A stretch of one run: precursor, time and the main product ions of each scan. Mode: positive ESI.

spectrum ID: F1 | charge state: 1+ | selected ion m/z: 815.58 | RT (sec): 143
m/z	Relative
64.164	2
64.167	4
815.581	100
$$$$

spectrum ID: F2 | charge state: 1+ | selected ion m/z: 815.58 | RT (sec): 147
m/z	Relative
81.942	1
693.962	1
789.025	1
815.580	100
$$$$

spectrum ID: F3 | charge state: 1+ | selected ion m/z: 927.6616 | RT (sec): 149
m/z	Relative
927.661	100
$$$$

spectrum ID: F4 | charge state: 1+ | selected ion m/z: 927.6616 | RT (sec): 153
m/z	Relative
64.414	3
927.661	100
$$$$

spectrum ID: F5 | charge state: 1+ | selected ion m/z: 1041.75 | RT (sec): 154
m/z	Relative
1040.745	82
1041.748	100
$$$$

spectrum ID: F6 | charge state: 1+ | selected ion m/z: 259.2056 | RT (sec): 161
m/z	Relative
81.070	39
95.086	53
107.086	43
109.101	54
119.086	49
121.101	42
145.101	43
159.117	40
161.132	41
171.117	38
185.132	61
187.148	86
241.195	76
259.205	100
$$$$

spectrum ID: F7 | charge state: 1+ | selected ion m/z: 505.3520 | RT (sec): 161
m/z	Relative
95.086	90
107.086	67
119.086	62
121.101	82
133.101	67
145.101	74
147.117	72
149.133	90
159.117	69
161.132	73
173.133	68
191.143	62
243.174	81
487.341	100
$$$$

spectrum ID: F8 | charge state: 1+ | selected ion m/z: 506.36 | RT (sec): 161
m/z	Relative
81.070	75
95.086	94
107.086	86
119.086	71
121.101	71
133.101	78
135.117	87
145.101	77
147.117	75
149.132	100
159.117	89
161.132	75
487.341	84
488.344	71
$$$$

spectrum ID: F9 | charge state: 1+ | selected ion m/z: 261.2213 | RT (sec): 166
m/z	Relative
81.070	75
95.086	67
97.102	82
107.086	36
109.101	44
121.101	40
133.101	39
135.117	52
147.117	100
149.132	56
161.132	69
179.143	51
243.211	73
261.221	54
$$$$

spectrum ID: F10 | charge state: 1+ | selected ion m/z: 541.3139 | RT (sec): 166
m/z	Relative
114.092	4
511.303	100
512.306	18
541.314	54
$$$$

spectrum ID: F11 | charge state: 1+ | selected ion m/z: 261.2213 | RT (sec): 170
m/z	Relative
81.070	59
95.086	62
97.101	35
107.086	44
109.101	39
121.101	43
135.117	38
147.117	59
161.132	35
173.133	45
187.148	43
189.164	39
243.211	100
261.221	45
$$$$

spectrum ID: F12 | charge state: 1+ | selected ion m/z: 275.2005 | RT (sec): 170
m/z	Relative
81.070	20
93.070	20
95.086	32
107.086	32
109.101	28
119.086	19
121.101	60
123.117	23
133.101	21
135.117	24
173.132	29
229.195	100
257.189	31
275.200	30
$$$$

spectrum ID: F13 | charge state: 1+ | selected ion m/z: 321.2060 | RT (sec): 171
m/z	Relative
83.050	15
95.086	14
107.049	20
107.086	14
109.101	12
119.086	14
135.080	100
149.132	13
177.127	17
205.122	13
223.133	13
239.179	12
257.191	17
321.205	16
$$$$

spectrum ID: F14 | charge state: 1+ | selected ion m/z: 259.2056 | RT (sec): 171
m/z	Relative
81.070	64
95.086	88
107.086	55
119.086	92
133.101	45
145.101	87
147.117	82
159.117	70
171.117	55
185.133	51
187.148	80
201.163	86
241.195	77
259.205	100
$$$$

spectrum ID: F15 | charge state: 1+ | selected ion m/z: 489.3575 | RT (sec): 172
m/z	Relative
81.070	50
95.086	84
107.086	53
119.086	42
121.101	58
133.101	46
135.117	56
147.117	51
149.132	100
161.132	52
163.148	48
175.148	52
189.164	45
191.143	53
$$$$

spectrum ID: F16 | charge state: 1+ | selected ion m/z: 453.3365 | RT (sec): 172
m/z	Relative
95.086	100
107.086	79
119.086	74
121.101	85
133.101	94
135.117	88
145.101	64
147.117	70
149.133	77
159.117	62
161.133	63
173.133	67
175.148	70
187.148	60
$$$$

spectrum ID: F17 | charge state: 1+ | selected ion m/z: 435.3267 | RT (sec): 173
m/z	Relative
81.071	65
95.086	100
107.086	89
119.086	67
121.102	80
133.102	79
135.117	89
149.133	72
159.117	67
161.133	69
173.133	72
175.149	64
199.149	66
435.327	94
$$$$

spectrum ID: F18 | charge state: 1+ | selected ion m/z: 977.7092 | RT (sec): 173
m/z	Relative
95.086	75
121.101	79
133.102	67
135.117	87
145.101	59
147.117	81
149.133	100
159.117	63
161.133	77
173.133	77
175.148	85
185.133	62
187.148	72
191.143	95
$$$$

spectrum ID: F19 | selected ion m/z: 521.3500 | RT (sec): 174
m/z	Relative
95.086	60
119.086	57
133.101	65
135.117	51
147.117	49
149.132	87
161.132	65
173.133	48
185.133	64
191.143	48
203.143	69
215.143	56
227.143	89
231.138	100
$$$$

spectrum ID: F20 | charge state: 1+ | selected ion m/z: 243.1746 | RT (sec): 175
m/z	Relative
81.070	20
93.070	19
95.086	21
119.086	21
131.086	21
133.101	18
145.101	22
159.117	17
169.101	30
183.117	34
185.133	70
215.180	18
225.164	100
243.174	92
$$$$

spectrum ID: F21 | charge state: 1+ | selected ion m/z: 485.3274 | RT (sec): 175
m/z	Relative
95.086	54
119.086	58
121.101	64
133.101	60
135.117	62
145.101	53
147.117	54
149.133	100
161.133	71
173.132	55
175.148	60
185.133	58
203.143	57
231.138	75
$$$$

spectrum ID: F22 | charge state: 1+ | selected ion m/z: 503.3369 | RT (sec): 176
m/z	Relative
95.086	72
119.086	97
133.101	79
135.117	67
145.101	79
147.117	82
149.132	82
159.117	95
161.133	79
173.132	100
187.148	92
191.143	69
199.148	85
203.143	82
$$$$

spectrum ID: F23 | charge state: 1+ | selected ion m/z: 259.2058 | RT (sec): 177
m/z	Relative
81.070	49
95.086	60
105.070	34
107.086	45
109.101	39
119.086	36
121.101	42
133.101	36
145.101	47
147.117	38
159.117	36
185.132	47
241.195	100
259.205	93
$$$$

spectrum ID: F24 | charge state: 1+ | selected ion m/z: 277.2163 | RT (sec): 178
m/z	Relative
81.070	49
95.086	65
107.086	38
109.065	46
109.101	36
121.101	100
123.081	100
135.117	33
173.132	37
185.132	40
213.164	49
231.174	81
241.195	76
259.206	32
$$$$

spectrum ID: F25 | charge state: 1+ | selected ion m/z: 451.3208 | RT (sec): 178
m/z	Relative
95.086	56
107.086	54
119.086	53
121.101	57
133.101	63
145.101	94
147.117	59
157.101	79
159.117	100
171.117	90
173.133	68
185.132	57
189.127	54
199.148	52
$$$$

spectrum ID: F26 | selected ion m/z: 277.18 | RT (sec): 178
m/z	Relative
81.070	31
95.086	43
109.065	65
121.101	77
123.081	100
131.086	31
171.117	30
173.132	30
187.112	46
213.164	79
229.159	47
231.174	91
241.159	51
277.180	38
$$$$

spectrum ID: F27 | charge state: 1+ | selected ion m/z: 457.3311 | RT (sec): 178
m/z	Relative
95.086	14
107.086	11
109.102	10
119.086	7
121.101	8
133.101	8
135.117	9
161.096	100
162.100	7
175.148	7
201.127	10
203.143	21
219.138	12
457.331	10
$$$$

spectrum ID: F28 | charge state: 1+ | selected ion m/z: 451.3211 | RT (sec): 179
m/z	Relative
95.086	59
107.086	64
119.086	57
121.101	57
133.101	68
135.117	49
145.101	100
147.117	58
157.101	76
159.117	100
171.117	90
173.133	65
185.133	56
197.133	51
$$$$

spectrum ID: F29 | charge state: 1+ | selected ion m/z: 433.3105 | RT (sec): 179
m/z	Relative
95.086	38
121.101	47
133.101	39
145.101	58
157.101	84
159.117	100
171.117	50
173.133	42
183.117	51
185.133	51
197.133	63
199.148	45
211.148	42
433.310	54
$$$$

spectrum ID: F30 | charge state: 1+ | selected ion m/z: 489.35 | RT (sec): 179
m/z	Relative
81.070	53
95.086	100
107.086	68
109.101	52
119.086	63
121.101	61
133.101	59
135.117	54
145.101	81
147.117	54
149.132	61
157.101	56
159.117	88
160.120	56
$$$$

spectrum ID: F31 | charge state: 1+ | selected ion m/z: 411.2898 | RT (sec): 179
m/z	Relative
95.086	37
107.086	37
119.086	38
121.101	38
131.086	39
133.101	44
135.117	36
145.101	100
147.117	74
157.101	90
159.117	59
171.117	35
173.096	35
175.112	42
$$$$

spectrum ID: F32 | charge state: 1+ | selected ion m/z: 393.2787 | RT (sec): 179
m/z	Relative
95.086	28
119.086	25
121.101	26
133.101	36
135.117	25
145.101	73
147.117	43
157.101	50
159.117	100
171.117	37
173.096	36
173.132	29
175.112	24
189.128	30
$$$$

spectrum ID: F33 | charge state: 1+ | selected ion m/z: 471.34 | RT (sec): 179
m/z	Relative
95.086	81
107.086	69
109.102	59
119.086	70
121.102	64
133.101	75
135.117	54
145.102	100
146.105	57
147.117	61
157.102	63
159.117	100
160.120	68
173.133	54
$$$$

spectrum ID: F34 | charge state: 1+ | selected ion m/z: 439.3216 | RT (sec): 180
m/z	Relative
81.071	42
95.086	61
107.086	52
109.102	48
119.086	40
121.102	47
133.101	64
135.117	40
145.101	45
147.117	42
159.117	45
161.096	61
201.128	100
203.143	82
$$$$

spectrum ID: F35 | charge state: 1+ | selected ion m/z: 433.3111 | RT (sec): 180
m/z	Relative
95.086	46
107.086	44
121.102	49
133.101	42
145.101	58
157.101	84
159.117	100
171.117	45
173.133	39
183.117	49
185.133	50
197.133	67
199.148	38
211.148	40
$$$$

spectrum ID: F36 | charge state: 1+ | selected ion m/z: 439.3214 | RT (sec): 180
m/z	Relative
95.086	48
107.086	41
119.086	40
121.102	44
133.102	57
135.117	45
145.101	50
147.117	45
159.117	42
161.096	51
161.133	38
173.133	41
201.128	100
203.143	74
$$$$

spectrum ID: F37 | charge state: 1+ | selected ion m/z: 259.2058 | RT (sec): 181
m/z	Relative
93.070	18
95.086	40
107.086	24
109.101	29
119.086	20
121.101	31
123.117	24
145.101	27
159.117	17
171.117	38
185.132	33
187.148	25
241.195	69
259.205	100
$$$$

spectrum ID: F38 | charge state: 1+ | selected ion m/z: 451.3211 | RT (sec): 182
m/z	Relative
63.995	77
95.086	68
107.086	66
119.086	69
121.101	75
133.101	84
135.117	62
145.101	100
147.117	69
157.101	82
159.117	99
171.116	92
173.132	67
197.132	68
$$$$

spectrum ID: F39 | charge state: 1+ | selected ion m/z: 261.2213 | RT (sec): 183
m/z	Relative
63.930	45
81.070	94
95.086	81
97.101	34
107.086	37
109.101	63
121.101	55
133.101	34
135.117	67
147.116	48
149.132	52
161.132	58
243.210	71
261.221	100
$$$$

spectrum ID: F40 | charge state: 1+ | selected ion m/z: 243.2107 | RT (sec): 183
m/z	Relative
81.070	23
95.086	52
105.070	20
109.101	20
121.101	18
133.101	30
135.117	25
147.117	45
149.133	18
159.117	20
161.132	54
173.132	46
187.148	32
243.210	100
$$$$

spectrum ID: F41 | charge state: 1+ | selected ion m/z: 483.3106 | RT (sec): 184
m/z	Relative
107.086	43
119.086	89
121.101	62
133.101	49
145.101	42
159.117	47
171.117	40
173.096	42
175.112	41
187.148	63
189.127	40
205.159	42
215.142	49
233.153	100
$$$$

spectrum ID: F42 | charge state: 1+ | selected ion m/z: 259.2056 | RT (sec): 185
m/z	Relative
93.070	27
95.086	30
105.070	24
107.086	19
119.086	66
145.101	35
147.117	24
159.117	21
171.117	33
185.132	36
187.148	100
201.164	25
241.195	37
259.206	22
$$$$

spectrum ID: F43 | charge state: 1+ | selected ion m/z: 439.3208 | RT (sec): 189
m/z	Relative
95.086	45
107.086	50
119.086	44
121.101	49
133.101	57
135.117	55
147.117	48
159.117	52
173.132	47
177.127	48
185.132	48
191.143	51
203.143	100
217.158	76
$$$$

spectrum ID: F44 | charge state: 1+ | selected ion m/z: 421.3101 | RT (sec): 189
m/z	Relative
95.086	61
107.086	57
121.101	57
135.117	76
147.117	59
159.117	65
161.132	59
171.117	57
185.132	56
213.164	88
253.195	62
271.205	71
403.299	74
421.310	100
$$$$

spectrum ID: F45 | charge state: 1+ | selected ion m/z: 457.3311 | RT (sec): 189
m/z	Relative
81.070	64
95.086	71
107.086	78
109.102	92
119.086	73
121.101	100
133.101	86
135.117	91
147.117	63
159.117	69
173.133	75
175.148	70
185.133	73
187.148	67
$$$$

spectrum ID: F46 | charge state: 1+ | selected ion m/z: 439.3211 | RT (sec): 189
m/z	Relative
95.086	52
107.086	61
119.086	52
121.101	62
133.101	76
135.117	53
145.101	51
147.117	55
159.117	58
177.127	59
191.143	63
199.148	51
203.143	100
217.159	69
$$$$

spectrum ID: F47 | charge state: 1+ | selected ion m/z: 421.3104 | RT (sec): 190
m/z	Relative
95.086	65
107.086	61
121.101	68
133.101	62
135.117	94
159.117	72
161.132	62
171.117	70
185.133	61
213.164	100
253.195	82
271.206	81
403.300	71
421.310	96
$$$$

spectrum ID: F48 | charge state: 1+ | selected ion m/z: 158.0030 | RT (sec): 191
m/z	Relative
55.935	27
78.998	20
88.969	5
90.948	6
97.008	27
106.992	100
107.951	6
115.964	11
117.960	7
125.003	87
128.951	38
135.945	18
146.961	9
153.956	5
$$$$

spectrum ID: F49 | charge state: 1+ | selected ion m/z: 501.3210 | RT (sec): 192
m/z	Relative
107.086	50
133.101	46
145.101	47
159.117	100
161.096	45
171.117	51
173.132	71
185.132	70
187.148	73
189.127	48
197.132	50
201.127	50
203.143	61
215.143	66
$$$$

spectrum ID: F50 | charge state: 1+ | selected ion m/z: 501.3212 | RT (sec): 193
m/z	Relative
107.086	55
119.086	54
133.101	57
145.101	54
159.117	100
161.096	53
171.117	53
173.132	71
185.132	67
187.148	71
189.127	48
201.127	47
203.143	60
215.143	56
$$$$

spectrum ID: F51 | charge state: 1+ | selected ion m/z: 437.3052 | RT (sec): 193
m/z	Relative
107.086	82
119.086	80
121.101	69
133.101	85
145.101	100
147.117	66
159.117	76
161.132	84
171.117	73
173.132	66
185.132	71
187.148	82
199.148	82
437.303	73
$$$$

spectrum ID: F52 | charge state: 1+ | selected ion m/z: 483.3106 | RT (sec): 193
m/z	Relative
133.101	60
135.081	61
145.101	53
147.117	47
149.096	56
159.117	100
171.117	50
173.132	76
175.112	48
185.132	59
187.148	51
197.132	51
203.143	54
215.143	46
$$$$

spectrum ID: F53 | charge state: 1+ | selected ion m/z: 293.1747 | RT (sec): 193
m/z	Relative
95.086	32
97.065	15
107.086	18
109.101	25
123.080	16
159.117	19
171.117	20
173.096	18
187.147	14
201.164	34
211.148	20
219.174	26
229.158	98
247.169	100
$$$$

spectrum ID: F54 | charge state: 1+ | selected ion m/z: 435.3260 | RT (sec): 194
m/z	Relative
81.070	79
95.086	100
107.086	92
119.086	75
121.101	82
133.101	83
135.117	85
145.101	65
147.117	64
149.132	66
159.117	76
175.148	63
417.316	63
435.327	72
$$$$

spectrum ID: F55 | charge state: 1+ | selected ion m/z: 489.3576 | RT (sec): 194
m/z	Relative
63.993	61
81.070	59
95.086	81
107.086	59
109.101	61
119.086	58
121.101	64
133.101	79
135.117	83
145.101	67
147.117	81
149.133	100
159.117	62
191.143	60
$$$$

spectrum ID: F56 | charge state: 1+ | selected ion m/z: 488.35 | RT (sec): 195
m/z	Relative
81.070	64
95.086	54
107.086	47
119.086	41
121.101	49
133.101	58
135.081	100
135.117	39
145.101	43
147.117	45
149.096	52
159.117	47
173.133	50
191.143	46
$$$$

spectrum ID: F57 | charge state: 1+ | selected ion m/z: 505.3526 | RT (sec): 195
m/z	Relative
81.070	100
95.086	65
105.070	50
107.086	70
121.101	64
131.086	48
133.101	70
145.101	54
147.117	61
157.102	53
159.117	69
171.117	46
173.133	68
185.133	49
$$$$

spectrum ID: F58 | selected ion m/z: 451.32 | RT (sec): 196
m/z	Relative
81.070	48
93.070	48
95.086	44
107.086	46
119.086	39
121.101	51
133.101	62
135.081	100
145.101	45
147.117	44
149.096	47
159.117	46
173.133	39
185.133	42
$$$$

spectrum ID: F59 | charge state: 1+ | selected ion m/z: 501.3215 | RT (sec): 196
m/z	Relative
63.901	68
107.086	54
119.086	50
121.101	51
133.101	66
159.117	85
161.133	52
171.117	60
173.133	76
185.132	100
187.148	65
201.127	49
203.143	63
213.127	80
$$$$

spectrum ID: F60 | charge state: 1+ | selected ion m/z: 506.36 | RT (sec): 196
m/z	Relative
81.070	100
95.086	55
105.070	44
107.086	70
119.086	49
121.101	68
131.086	59
133.101	72
135.117	47
145.101	56
147.117	53
159.117	47
173.132	56
185.133	50
$$$$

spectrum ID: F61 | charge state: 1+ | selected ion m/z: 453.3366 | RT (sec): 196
m/z	Relative
81.070	72
95.086	96
107.086	92
119.086	89
121.101	100
133.101	93
135.117	91
145.101	76
159.117	90
161.132	96
173.132	81
175.149	66
187.148	65
199.148	64
$$$$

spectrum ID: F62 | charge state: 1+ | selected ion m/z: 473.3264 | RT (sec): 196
m/z	Relative
63.971	27
81.070	23
95.086	26
119.086	23
121.101	27
133.101	29
135.080	100
147.117	23
149.096	29
159.117	23
161.096	31
175.112	26
187.112	29
201.128	24
$$$$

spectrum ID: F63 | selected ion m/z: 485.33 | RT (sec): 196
m/z	Relative
95.086	100
107.086	60
109.101	53
119.086	56
121.101	58
133.101	86
145.101	64
147.117	69
149.096	54
159.117	69
161.132	51
171.116	61
173.132	67
185.132	66
$$$$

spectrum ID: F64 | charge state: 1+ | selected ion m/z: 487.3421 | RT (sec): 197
m/z	Relative
81.070	63
95.086	50
107.086	47
119.086	54
121.101	45
133.101	61
135.080	100
149.096	45
159.117	49
173.132	42
175.148	42
185.133	45
191.143	44
469.333	44
$$$$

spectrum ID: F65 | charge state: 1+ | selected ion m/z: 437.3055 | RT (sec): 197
m/z	Relative
63.967	30
95.086	30
107.086	29
119.086	32
121.101	34
133.101	31
135.080	100
145.101	32
149.096	31
159.117	35
161.096	39
187.112	28
201.127	37
203.143	35
$$$$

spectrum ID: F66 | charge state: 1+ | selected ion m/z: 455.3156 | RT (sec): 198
m/z	Relative
95.086	64
119.086	61
121.101	58
133.101	60
135.081	59
145.101	80
147.117	55
159.117	61
161.096	100
171.117	55
179.070	50
185.133	51
189.127	53
203.143	99
$$$$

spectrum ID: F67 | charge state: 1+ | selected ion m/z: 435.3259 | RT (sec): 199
m/z	Relative
63.995	50
95.086	49
107.086	52
119.086	45
121.101	58
133.101	61
135.117	98
147.117	50
159.117	49
161.133	56
173.132	55
185.133	51
417.316	59
435.326	100
$$$$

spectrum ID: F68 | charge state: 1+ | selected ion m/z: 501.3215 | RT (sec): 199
m/z	Relative
63.966	57
107.086	67
109.101	61
119.086	61
121.101	76
133.101	100
145.101	58
147.117	59
159.117	66
171.117	59
173.133	60
175.112	54
185.133	81
203.143	54
$$$$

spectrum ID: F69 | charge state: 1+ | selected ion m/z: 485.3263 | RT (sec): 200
m/z	Relative
107.086	34
119.086	40
121.101	32
133.101	32
135.080	100
145.101	44
149.096	37
149.133	37
159.117	42
173.132	32
185.132	34
189.127	32
201.127	34
203.143	42
$$$$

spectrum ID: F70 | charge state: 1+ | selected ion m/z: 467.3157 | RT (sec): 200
m/z	Relative
119.086	30
133.101	36
135.081	100
145.101	40
149.096	29
149.132	95
157.101	35
159.117	64
161.096	29
171.117	31
173.132	30
175.112	40
185.132	30
203.143	34
$$$$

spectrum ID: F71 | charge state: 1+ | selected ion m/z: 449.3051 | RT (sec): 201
m/z	Relative
105.070	29
119.086	35
135.080	100
145.101	38
149.096	41
157.101	35
159.117	47
171.117	37
175.112	31
183.117	39
185.132	33
197.132	28
203.143	29
449.305	43
$$$$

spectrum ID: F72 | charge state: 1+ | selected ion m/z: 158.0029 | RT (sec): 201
m/z	Relative
55.935	26
78.998	19
88.969	4
90.948	6
97.008	26
106.992	100
107.951	6
115.964	10
117.960	6
125.003	90
128.951	33
135.945	17
146.961	8
153.956	5
$$$$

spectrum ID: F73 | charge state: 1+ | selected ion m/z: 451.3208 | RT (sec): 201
m/z	Relative
95.086	95
107.086	88
119.086	99
121.101	99
133.101	85
135.117	89
145.101	85
147.117	89
149.132	86
157.101	86
159.117	98
171.117	95
173.132	95
199.148	100
$$$$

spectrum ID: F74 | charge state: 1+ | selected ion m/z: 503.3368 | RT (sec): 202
m/z	Relative
81.070	67
95.086	60
107.086	64
109.101	74
119.086	56
121.101	98
133.101	100
145.101	85
147.117	75
157.101	52
159.117	81
171.117	55
173.132	68
265.194	73
$$$$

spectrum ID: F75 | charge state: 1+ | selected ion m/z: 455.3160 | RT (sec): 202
m/z	Relative
95.086	46
105.070	34
107.086	43
119.086	42
121.101	42
133.101	46
135.081	100
145.101	48
149.096	38
159.116	39
161.096	41
173.132	36
175.112	35
201.127	63
$$$$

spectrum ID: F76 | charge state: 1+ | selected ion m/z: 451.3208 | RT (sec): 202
m/z	Relative
95.086	97
107.086	85
119.086	82
121.101	88
133.101	89
135.117	87
145.101	85
147.117	88
149.133	80
157.101	86
159.117	92
171.117	83
173.132	95
199.148	100
$$$$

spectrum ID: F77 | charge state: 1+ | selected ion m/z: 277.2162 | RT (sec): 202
m/z	Relative
69.070	27
81.070	19
83.086	16
93.070	23
95.086	41
97.101	16
107.086	100
109.101	40
121.101	59
135.117	28
149.096	39
149.132	26
163.148	16
167.106	36
$$$$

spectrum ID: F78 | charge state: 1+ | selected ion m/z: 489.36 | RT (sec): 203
m/z	Relative
63.911	66
81.070	52
95.086	75
107.086	54
119.086	53
121.101	77
133.101	82
135.117	52
145.101	52
147.117	63
159.117	63
161.133	52
173.132	64
191.143	100
$$$$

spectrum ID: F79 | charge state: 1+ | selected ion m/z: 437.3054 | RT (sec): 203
m/z	Relative
95.086	58
107.086	55
119.086	47
121.101	56
133.101	56
135.117	51
145.101	62
147.117	57
157.101	55
159.117	81
171.117	57
173.132	100
185.132	60
233.153	93
$$$$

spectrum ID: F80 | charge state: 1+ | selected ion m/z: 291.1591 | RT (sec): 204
m/z	Relative
63.996	35
63.999	33
93.070	27
95.086	29
107.086	37
109.102	32
123.044	31
133.101	33
137.096	65
189.091	39
199.148	26
227.143	100
245.153	56
273.148	53
$$$$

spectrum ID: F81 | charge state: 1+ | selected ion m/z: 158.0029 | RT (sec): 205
m/z	Relative
55.935	27
78.998	20
88.969	4
90.948	6
97.008	26
106.992	100
107.951	5
115.964	11
117.960	8
125.003	86
128.951	33
135.945	16
146.961	8
153.956	5
$$$$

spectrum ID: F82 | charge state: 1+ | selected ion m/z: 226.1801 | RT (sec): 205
m/z	Relative
55.055	22
67.055	24
69.070	31
81.070	70
83.086	73
93.070	26
95.086	67
97.101	45
107.086	39
121.101	39
163.148	57
180.175	100
181.086	28
226.180	31
$$$$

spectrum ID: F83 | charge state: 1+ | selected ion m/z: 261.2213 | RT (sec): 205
m/z	Relative
81.070	46
95.086	92
107.086	44
109.101	41
121.101	44
123.117	52
135.117	56
147.117	42
149.132	57
161.132	38
173.132	35
187.148	42
243.210	73
261.221	100
$$$$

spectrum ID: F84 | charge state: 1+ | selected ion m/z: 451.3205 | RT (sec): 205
m/z	Relative
95.086	82
107.086	100
119.086	82
121.101	88
133.101	90
135.117	73
145.101	78
147.117	77
159.117	90
161.132	74
171.116	69
173.133	70
183.117	70
185.132	66
$$$$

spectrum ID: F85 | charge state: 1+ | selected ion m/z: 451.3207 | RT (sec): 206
m/z	Relative
81.070	63
95.086	95
107.086	91
119.086	81
121.101	90
133.101	100
135.117	77
145.101	85
147.117	69
159.117	83
161.133	73
171.117	72
173.132	71
185.132	72
$$$$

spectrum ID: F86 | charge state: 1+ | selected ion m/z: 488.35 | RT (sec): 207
m/z	Relative
81.070	85
95.086	90
107.086	100
109.101	77
119.086	88
121.101	91
133.101	90
145.101	63
147.117	88
159.117	76
161.133	60
173.132	63
185.133	62
187.148	63
$$$$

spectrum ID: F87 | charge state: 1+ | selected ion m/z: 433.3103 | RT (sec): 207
m/z	Relative
95.086	81
107.086	87
109.102	63
121.101	74
133.101	68
135.117	71
145.101	63
157.101	66
159.117	69
173.133	67
183.117	71
185.132	78
197.133	69
433.310	100
$$$$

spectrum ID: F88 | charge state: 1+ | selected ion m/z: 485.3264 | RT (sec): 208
m/z	Relative
81.070	100
95.086	34
119.086	39
121.101	44
133.101	47
135.081	65
145.101	38
149.096	36
159.117	40
171.117	37
173.132	45
199.148	40
239.179	42
251.179	38
$$$$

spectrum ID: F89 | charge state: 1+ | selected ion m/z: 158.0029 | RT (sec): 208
m/z	Relative
55.935	25
72.938	5
78.998	18
90.948	6
97.008	27
106.992	100
107.951	5
115.964	10
117.960	7
125.003	90
128.951	34
135.945	17
146.961	7
153.956	5
$$$$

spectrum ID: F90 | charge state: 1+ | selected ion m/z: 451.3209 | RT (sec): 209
m/z	Relative
81.070	34
95.086	42
107.086	47
109.102	34
119.086	46
121.102	44
133.101	49
135.117	40
145.101	52
147.117	36
155.070	100
157.101	35
159.117	52
171.117	39
$$$$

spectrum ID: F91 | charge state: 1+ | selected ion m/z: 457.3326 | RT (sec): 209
m/z	Relative
64.039	66
95.086	64
107.086	68
121.101	100
133.101	89
135.117	94
145.101	75
147.117	100
149.133	67
159.117	87
161.132	71
173.132	95
187.148	69
363.268	75
$$$$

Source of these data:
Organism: Euphorbiaceae
MS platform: Q-Exactive Plus
Preparation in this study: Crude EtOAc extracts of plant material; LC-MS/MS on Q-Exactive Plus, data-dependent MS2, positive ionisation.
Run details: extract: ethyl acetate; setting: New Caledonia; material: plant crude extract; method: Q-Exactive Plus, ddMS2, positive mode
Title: New Caledonian Euphorbiaceae part2
